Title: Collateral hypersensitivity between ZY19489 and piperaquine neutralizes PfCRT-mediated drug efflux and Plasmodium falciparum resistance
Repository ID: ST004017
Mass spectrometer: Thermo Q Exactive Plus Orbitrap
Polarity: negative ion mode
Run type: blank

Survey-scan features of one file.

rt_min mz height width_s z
19.50 480.346 3.9e5 7 1
19.50 364.214 2.2e5 9 -
19.50 409.345 2.1e5 9 1
19.50 483.382 1.0e5 5 -
19.50 509.397 8.3e4 5 -
19.50 324.196 8.2e4 3 -
19.50 466.330 8.2e4 17 -
19.50 381.313 8.0e4 16 -
19.50 307.204 7.5e4 36 -
19.50 441.298 7.2e4 25 -
19.50 388.234 6.0e4 3 -
19.50 340.250 5.9e4 9 -
19.50 312.239 5.8e4 20 -
19.50 254.141 5.2e4 4 -
19.51 322.186 4.3e5 4 -
19.51 250.146 3.0e5 5 1
19.51 301.206 2.5e5 5 -
19.51 321.190 2.0e5 4 -
19.51 336.196 9.8e4 10 -
19.51 526.497 9.7e4 5 -
19.51 328.178 8.6e4 5 -
19.51 508.413 8.6e4 3 -
19.51 349.214 7.9e4 29 -
19.51 499.377 6.3e4 2 -
19.51 492.382 6.2e4 2 -
19.51 271.211 5.7e4 4 -
19.52 326.295 1.4e5 6 -
19.52 317.201 1.3e5 6 -
19.52 268.156 1.3e5 7 -
19.52 356.201 1.2e5 5 -
19.52 482.397 1.1e5 3 -
19.52 303.203 1.0e5 4 -
19.52 309.172 9.1e4 4 -
19.52 740.513 8.2e4 3 -
19.53 592.544 3.4e5 4 1
19.53 294.219 1.9e5 5 -
19.53 593.528 1.3e5 7 1
19.53 406.244 1.1e5 8 -
19.53 333.202 1.0e5 6 -
19.53 411.251 9.9e4 41 -
